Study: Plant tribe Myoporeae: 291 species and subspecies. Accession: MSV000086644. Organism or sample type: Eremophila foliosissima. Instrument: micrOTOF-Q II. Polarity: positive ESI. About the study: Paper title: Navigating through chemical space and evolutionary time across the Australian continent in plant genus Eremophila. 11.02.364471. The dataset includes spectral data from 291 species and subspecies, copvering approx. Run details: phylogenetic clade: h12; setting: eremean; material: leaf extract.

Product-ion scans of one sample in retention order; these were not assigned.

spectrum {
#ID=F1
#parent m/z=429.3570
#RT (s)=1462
# MZ,Relative intensity
81.0687,90.5
85.0999,29.3
95.0884,30.1
107.0871,26.5
109.1007,26.9
149.0919,36.0
155.1066,53.0
159.1152,53.0
163.1408,29.3
173.1241,26.5
175.1147,49.8
393.3582,37.2
394.3468,27.7
411.3671,100.0
}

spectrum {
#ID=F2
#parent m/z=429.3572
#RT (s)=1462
# MZ,Relative intensity
81.0686,35.6
85.1022,33.5
95.0881,83.5
119.0840,41.3
155.1044,48.4
156.1034,28.1
157.0984,26.9
159.1142,65.3
175.1116,42.1
187.1596,43.0
271.2059,30.2
393.3435,72.8
411.3570,100.0
412.3552,34.7
}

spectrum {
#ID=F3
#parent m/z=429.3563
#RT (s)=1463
# MZ,Relative intensity
71.0845,36.2
81.0700,100.0
95.0835,56.7
97.1008,26.6
109.1038,36.2
123.1143,37.2
133.1040,26.6
145.0986,46.4
155.1089,63.8
175.1119,42.2
185.1441,26.6
394.3383,29.4
411.3596,61.3
412.3586,55.3
}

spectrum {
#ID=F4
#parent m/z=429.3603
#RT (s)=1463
# MZ,Relative intensity
81.0665,31.3
93.0696,32.4
95.0836,56.4
105.0673,33.6
109.1006,40.5
111.1118,35.5
123.1148,49.8
155.1106,29.3
159.1120,36.3
159.1375,28.6
175.1063,44.0
393.3524,39.0
411.3618,100.0
412.3700,62.9
}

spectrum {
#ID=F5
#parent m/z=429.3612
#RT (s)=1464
# MZ,Relative intensity
81.0691,45.3
83.0819,54.7
85.1013,58.9
95.0842,67.7
109.1003,53.6
123.1159,58.9
137.1366,46.5
161.1269,57.7
169.1026,41.8
174.1634,44.2
175.1086,86.5
257.1841,60.6
393.3419,57.1
411.3645,100.0
}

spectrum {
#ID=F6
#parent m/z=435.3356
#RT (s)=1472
# MZ,Relative intensity
107.0842,15.6
109.0998,4.7
133.0990,19.2
135.1192,12.1
146.0682,4.7
161.0967,12.7
179.1059,100.0
180.1078,8.9
197.1118,4.9
}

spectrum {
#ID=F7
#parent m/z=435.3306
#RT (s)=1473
# MZ,Relative intensity
93.0701,4.3
107.0873,10.7
133.0990,10.3
135.1134,17.3
161.0957,20.9
179.1051,100.0
180.1151,13.3
197.1094,5.7
361.3433,4.0
}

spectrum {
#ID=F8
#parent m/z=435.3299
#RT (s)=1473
# MZ,Relative intensity
93.0686,7.3
105.0650,3.8
107.0832,6.5
107.1045,5.0
108.0888,5.0
121.0679,9.2
133.1005,15.6
135.1181,8.9
161.0965,16.4
179.1057,100.0
180.1097,15.8
197.1112,7.6
257.2902,3.5
}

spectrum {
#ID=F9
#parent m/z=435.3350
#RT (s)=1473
# MZ,Relative intensity
93.0692,5.2
105.0679,5.7
107.0878,9.9
108.0845,3.7
121.0615,5.1
133.1018,12.8
135.1125,8.2
161.0974,13.8
179.1050,100.0
180.1172,11.6
197.1162,3.7
239.2403,4.2
376.2689,3.5
376.4499,3.4
}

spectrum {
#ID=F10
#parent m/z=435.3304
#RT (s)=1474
# MZ,Relative intensity
93.0683,8.1
105.0699,6.5
107.0864,12.5
133.1003,28.6
135.1173,17.6
137.0602,4.3
151.1103,5.4
161.0960,29.3
179.1068,100.0
180.1119,29.4
197.1152,7.8
257.2394,5.2
}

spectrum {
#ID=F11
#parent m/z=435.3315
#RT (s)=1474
# MZ,Relative intensity
93.0678,5.4
107.0858,14.0
121.0623,11.2
133.0983,21.6
135.1153,12.9
161.0973,15.5
179.1081,100.0
180.1135,14.8
197.1153,8.5
376.2523,4.6
}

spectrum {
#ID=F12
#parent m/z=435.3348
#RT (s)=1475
# MZ,Relative intensity
93.0681,6.8
107.0879,26.6
109.1011,6.2
123.0414,5.3
133.0990,13.0
135.1167,12.0
136.1574,6.8
151.1107,5.4
155.8094,6.0
161.0959,41.8
179.1073,100.0
180.1079,8.6
181.1051,8.4
197.1105,7.4
}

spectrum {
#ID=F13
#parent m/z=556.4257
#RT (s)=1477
# MZ,Relative intensity
123.1135,6.7
163.1490,11.6
165.1578,5.7
175.1861,4.8
177.1747,5.7
178.1971,4.2
203.1797,100.0
204.1810,15.0
221.1861,22.1
301.2224,4.8
341.1858,4.6
}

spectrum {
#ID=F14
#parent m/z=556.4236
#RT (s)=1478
# MZ,Relative intensity
81.0713,5.5
105.0669,5.1
121.1096,4.6
137.0719,4.6
147.1165,7.4
148.1266,5.6
163.1476,20.7
177.1642,6.3
203.1787,100.0
204.1814,29.1
205.1793,4.4
221.1918,36.8
301.2174,10.8
522.4097,4.3
}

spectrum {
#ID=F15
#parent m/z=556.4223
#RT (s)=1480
# MZ,Relative intensity
107.0393,3.9
121.1022,5.6
123.1148,6.4
135.1130,7.1
147.1163,12.1
163.1498,12.6
164.1564,3.4
177.1588,7.4
203.1790,100.0
204.1793,23.1
207.1400,3.8
221.1904,26.1
301.2073,7.0
317.2321,3.7
}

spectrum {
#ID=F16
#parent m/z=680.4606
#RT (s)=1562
# MZ,Relative intensity
495.2501,5.3
551.2829,4.6
551.3459,10.3
552.3216,4.7
607.3909,24.4
608.3794,9.1
609.4753,5.4
663.4527,100.0
664.4548,55.6
665.4418,5.1
665.5533,6.1
}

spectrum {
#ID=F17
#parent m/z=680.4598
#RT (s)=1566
# MZ,Relative intensity
159.1068,3.9
495.2652,7.2
551.3212,11.4
552.3401,4.0
556.1474,3.7
607.3978,26.4
607.6624,4.0
608.3939,12.9
608.4668,7.1
609.3951,3.6
663.4516,100.0
663.6125,6.1
664.4562,41.3
665.4622,10.5
}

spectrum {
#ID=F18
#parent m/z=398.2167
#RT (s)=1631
# MZ,Relative intensity
216.6152,100.0
}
